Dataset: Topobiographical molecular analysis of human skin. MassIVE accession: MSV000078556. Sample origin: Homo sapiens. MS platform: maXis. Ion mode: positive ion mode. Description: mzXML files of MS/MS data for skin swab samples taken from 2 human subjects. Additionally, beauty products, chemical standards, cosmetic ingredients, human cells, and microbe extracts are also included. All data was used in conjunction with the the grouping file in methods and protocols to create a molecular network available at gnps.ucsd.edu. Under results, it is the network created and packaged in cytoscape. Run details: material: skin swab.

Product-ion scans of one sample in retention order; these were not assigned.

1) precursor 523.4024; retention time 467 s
mz,intensity
119.084,88
120.090,88
147.110,114
175.153,101
177.111,101
203.182,88
227.136,96
241.150,96
245.127,158
271.163,105
283.174,136
288.154,96
309.279,999
310.282,197
311.280,96
313.205,101
315.239,96
327.201,92
337.107,96
462.237,92
466.268,105
486.379,92
503.355,110
503.396,263
505.417,114
520.379,180
521.354,337
521.420,162

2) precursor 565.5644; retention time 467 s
mz,intensity
95.085,100
130.093,105
133.085,180
133.103,196
149.135,121
163.142,117
167.179,96
177.112,171
177.167,100
188.131,96
190.127,105
195.174,213
199.169,150
199.203,109
227.211,96
241.212,96
247.238,401
263.169,96
265.253,648
266.254,305
283.262,677
309.278,999
310.283,368
529.495,138
547.418,272
547.505,100
548.425,230
548.524,121

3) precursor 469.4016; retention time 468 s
mz,intensity
97.100,92
98.984,78
102.067,95
123.120,95
124.117,85
131.067,92
173.149,89
243.145,89
276.146,78
283.208,85
298.698,92
340.211,89
341.219,92
348.727,136
351.202,85
351.684,95
373.126,82
386.810,82
441.375,82
452.348,140
460.850,999
461.346,579
461.854,242
462.353,249
463.326,406
463.826,276
464.323,164
467.342,123

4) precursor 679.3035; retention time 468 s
mz,intensity
107.052,24
129.972,23
135.085,28
139.115,26
155.070,23
282.248,24
291.196,27
304.235,25
314.279,26
335.320,23
336.731,23
337.104,515
338.109,78
339.110,25
365.137,999
366.138,279
367.141,40
368.941,27
373.215,29
386.240,27
417.274,26
420.317,23
423.335,25
436.202,31
609.264,25
676.455,26
676.514,63
677.444,35

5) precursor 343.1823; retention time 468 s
mz,intensity
105.033,363
106.036,109
111.043,33
151.148,40
154.091,35
155.801,33
159.034,49
163.075,999
164.080,202
165.128,46
235.164,42
258.276,33
302.182,39
302.693,51
314.188,39
340.380,23
341.395,30

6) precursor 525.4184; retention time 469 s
mz,intensity
95.087,46
99.044,38
105.079,50
109.072,52
131.108,46
133.086,72
159.980,46
161.079,44
175.135,38
177.111,38
178.107,42
195.124,46
197.229,80
239.169,64
283.174,86
295.194,44
315.288,44
316.285,50
339.286,70
385.220,58
447.536,52
453.253,44
479.391,124
480.391,48
491.417,46
507.422,68
523.262,40
523.361,999

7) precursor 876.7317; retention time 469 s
mz,intensity
108.085,91
117.089,87
131.072,100
133.086,265
134.086,91
175.129,87
177.113,87
221.136,162
245.031,104
253.170,100
265.165,282
279.074,108
283.265,112
309.193,191
313.313,170
314.315,91
318.179,91
368.143,95
433.288,104
532.416,95
848.379,95
848.959,100
859.633,999
860.627,158
861.648,153
862.099,104
863.859,95
874.632,124

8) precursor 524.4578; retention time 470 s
mz,intensity
111.082,217
112.086,228
159.126,250
163.073,206
175.134,206
199.124,206
205.108,206
231.175,293
257.243,206
265.172,217
270.312,272
271.264,217
283.167,358
293.160,239
303.680,228
315.278,239
337.107,347
357.339,250
391.237,272
467.295,261
479.395,347
486.383,239
487.318,261
507.414,358
521.344,890
522.349,999
522.407,239
522.596,293

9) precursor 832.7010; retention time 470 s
mz,intensity
131.067,148
133.084,378
134.087,183
146.114,165
163.149,165
177.112,154
196.025,136
199.144,136
224.048,142
259.101,142
309.188,325
311.298,189
313.315,366
338.103,171
353.226,142
358.334,236
365.134,225
397.247,177
449.798,171
522.339,171
523.363,343
664.022,154
815.609,999
816.618,349
817.612,295
821.181,160
829.551,201
830.590,183

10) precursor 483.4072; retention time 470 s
mz,intensity
95.050,191
98.102,191
109.106,452
112.086,217
125.096,226
135.079,200
141.115,269
143.080,209
143.106,391
163.167,182
171.102,269
189.112,261
190.110,200
223.126,191
226.166,200
227.126,469
236.174,191
239.145,191
239.236,999
265.253,200
287.271,191
306.044,191
427.349,209
445.367,243
463.402,200
465.381,321
480.387,295
481.355,625

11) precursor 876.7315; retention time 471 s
mz,intensity
111.118,567
227.054,513
239.160,540
245.149,540
261.205,540
265.156,540
278.248,540
283.254,567
290.142,594
299.114,648
313.303,594
340.220,567
353.192,540
433.201,891
436.227,594
448.243,594
524.366,567
532.315,594
586.388,702
678.641,567
713.957,621
724.444,567
859.643,999
860.616,540
861.635,675
873.669,567
874.551,648
874.604,783

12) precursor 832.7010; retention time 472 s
mz,intensity
117.090,272
133.086,619
134.091,402
137.054,261
164.845,228
187.145,217
225.258,250
227.133,228
233.068,228
256.118,217
279.037,217
283.177,250
301.726,261
347.161,217
357.338,521
363.242,261
415.326,228
442.286,217
444.316,250
491.308,228
503.242,239
523.366,423
640.503,315
690.454,282
815.608,999
816.616,434
817.618,304
830.517,239

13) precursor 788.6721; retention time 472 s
mz,intensity
91.076,99
97.098,112
117.095,169
133.086,484
134.089,117
157.084,99
177.111,246
206.154,112
221.136,143
265.164,173
313.304,138
353.213,216
354.223,99
357.337,121
358.341,95
365.134,359
381.161,112
397.244,99
459.386,99
474.327,108
512.246,99
547.331,121
706.523,108
743.381,112
771.586,999
772.587,328
773.599,272
786.573,121

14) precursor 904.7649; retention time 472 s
mz,intensity
99.079,162
115.111,536
117.094,179
159.141,203
173.153,487
202.961,203
231.196,999
245.199,187
270.221,187
289.240,317
337.103,187
338.093,187
347.298,171
348.291,195
365.287,171
367.422,162
436.239,171
465.341,301
524.632,179
557.359,179
688.825,195
826.757,195
829.887,171
832.575,162
849.092,171
887.652,309
888.662,187
901.594,211

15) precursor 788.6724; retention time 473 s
mz,intensity
133.086,283
155.187,87
161.126,78
177.111,144
196.986,78
221.140,229
265.163,138
267.157,78
269.289,114
271.189,84
283.259,166
309.192,117
313.309,358
325.211,93
329.145,78
353.216,105
357.335,93
365.131,138
366.136,274
441.266,108
487.285,93
547.326,81
548.343,96
613.403,78
771.581,999
772.585,427
773.597,96
785.559,99

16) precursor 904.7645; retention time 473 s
mz,intensity
115.078,287
115.112,348
117.092,208
173.154,999
174.154,208
175.137,183
191.164,183
231.195,930
247.195,235
249.191,200
289.237,217
290.162,183
291.210,191
347.284,400
392.210,191
399.146,217
428.361,183
465.338,191
495.362,261
505.340,208
523.335,200
531.398,217
749.884,191
756.547,183
887.672,738
888.674,235
889.678,226
901.646,313

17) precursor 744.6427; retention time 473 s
mz,intensity
99.079,84
118.103,113
124.075,113
133.086,142
139.148,98
163.078,95
177.185,87
221.137,149
265.161,252
269.284,128
280.244,87
283.177,87
305.210,87
313.314,157
337.099,124
353.214,197
357.339,138
423.331,87
503.308,164
507.371,91
635.461,87
649.458,87
673.271,91
727.561,999
728.560,339
729.559,117
730.563,87
733.392,106

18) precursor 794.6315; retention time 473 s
mz,intensity
142.076,523
155.067,523
194.935,595
209.047,595
232.191,595
243.164,500
283.174,643
295.254,523
329.178,571
334.190,500
337.121,761
353.061,500
359.308,523
449.322,571
451.342,523
465.361,761
473.292,643
479.193,595
479.337,714
486.318,595
625.318,523
773.589,666
781.278,571
790.621,595
791.516,975
791.572,975
791.632,999
792.630,619

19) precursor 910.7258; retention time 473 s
mz,intensity
109.101,195
159.074,143
163.120,270
173.154,158
174.158,195
201.115,173
231.187,173
313.200,173
340.059,180
349.134,143
365.137,188
369.349,158
371.243,158
411.192,143
435.326,255
455.275,173
500.120,158
547.918,143
575.604,173
598.768,158
601.420,98
749.533,113
775.531,143
890.688,150
906.693,999
907.700,451
908.535,143
908.716,225

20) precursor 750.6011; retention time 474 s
mz,intensity
125.094,189
131.088,181
133.085,207
163.093,207
182.013,189
187.085,181
215.125,189
221.156,181
225.163,198
227.133,319
243.124,207
243.180,189
313.307,275
337.111,284
365.139,207
395.204,207
403.312,198
416.312,198
427.349,241
443.277,189
459.310,207
675.532,198
730.583,284
743.051,207
746.587,999
747.584,723
748.523,250
748.596,706

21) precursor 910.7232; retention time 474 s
mz,intensity
105.073,231
111.045,297
117.032,220
147.087,264
162.019,231
173.157,253
189.908,220
211.125,275
231.196,406
240.141,220
243.170,329
353.207,220
385.267,220
422.362,220
450.329,231
467.832,242
485.288,220
501.339,286
505.336,395
594.321,231
594.471,220
621.332,297
719.477,242
749.544,395
905.688,231
906.699,999
907.692,560
908.702,362

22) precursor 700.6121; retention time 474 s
mz,intensity
105.068,73
111.087,76
125.096,71
133.086,229
161.118,71
163.074,314
164.078,100
175.093,65
177.114,97
183.106,68
221.137,159
225.257,112
293.171,91
309.197,97
313.312,206
337.104,97
343.151,276
349.253,76
357.335,162
377.193,76
441.269,106
459.270,106
551.461,68
551.494,68
589.334,68
683.532,999
684.534,488
685.536,247

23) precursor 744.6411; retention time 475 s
mz,intensity
111.122,165
115.112,145
124.084,152
125.094,186
133.086,186
135.104,158
161.114,179
175.166,186
177.117,351
195.149,200
217.182,152
221.137,179
291.199,200
327.211,200
345.230,152
354.219,172
357.330,152
398.261,152
435.297,145
440.252,152
483.380,145
485.292,303
504.304,145
666.457,145
727.562,999
728.562,434
729.556,200
742.524,145

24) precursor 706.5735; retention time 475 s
mz,intensity
365.135,999
366.139,134
367.145,23
368.139,23
685.540,21
702.569,52
703.438,26
703.480,26
703.560,52
704.515,26
704.560,37

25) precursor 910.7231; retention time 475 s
mz,intensity
107.087,221
115.110,273
133.083,252
174.157,252
207.060,210
245.068,231
288.171,242
295.179,221
319.201,263
347.279,242
351.136,231
367.220,263
484.364,326
557.392,273
570.337,242
674.659,252
737.474,221
773.506,231
824.254,263
830.528,221
848.582,221
906.703,999
906.936,263
907.439,242
907.606,326
907.681,736
908.701,389
909.131,231

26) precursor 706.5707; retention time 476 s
mz,intensity
97.063,20
107.087,22
125.099,21
135.088,21
163.078,25
209.142,22
233.074,20
240.166,20
343.166,20
344.160,30
365.137,999
366.139,205
367.140,31
382.245,23
389.234,22
413.222,20
573.461,21
622.333,24
685.535,27
702.564,40
703.566,26

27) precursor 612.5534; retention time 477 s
mz,intensity
117.093,35
133.086,245
141.167,26
177.112,140
178.111,29
221.138,100
222.144,28
223.245,38
225.260,40
265.165,62
269.284,36
283.173,62
295.207,30
309.192,46
313.310,97
314.312,69
327.199,44
353.214,24
357.335,103
358.343,25
371.228,178
372.232,36
401.366,28
507.428,24
595.478,999
596.481,464
597.489,76
598.487,24

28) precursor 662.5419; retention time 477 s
mz,intensity
95.048,465
111.116,534
117.094,837
131.085,534
145.118,534
151.097,488
160.121,488
174.136,488
175.111,627
190.138,488
195.060,511
233.171,534
242.195,627
317.176,558
352.210,627
365.144,488
387.202,511
463.251,627
467.364,488
508.294,534
595.319,511
641.499,511
643.517,488
648.159,488
654.588,488
658.538,651
659.541,999
660.540,604

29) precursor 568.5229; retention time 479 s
mz,intensity
133.087,128
134.085,24
141.165,28
177.112,91
221.141,52
225.255,35
239.151,27
265.165,34
269.286,25
313.309,119
314.315,38
327.202,248
328.202,54
329.209,27
357.335,74
358.340,22
463.402,28
508.429,39
551.451,999
552.454,307
553.462,67

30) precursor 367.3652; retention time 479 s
mz,intensity
91.057,30
95.084,26
105.069,41
131.088,26
133.101,31
142.078,31
143.081,26
145.101,68
157.100,24
159.115,51
163.152,28
185.128,30
219.215,33
220.211,33
227.178,34
241.196,23
243.101,26
247.244,29
273.258,32
365.135,999
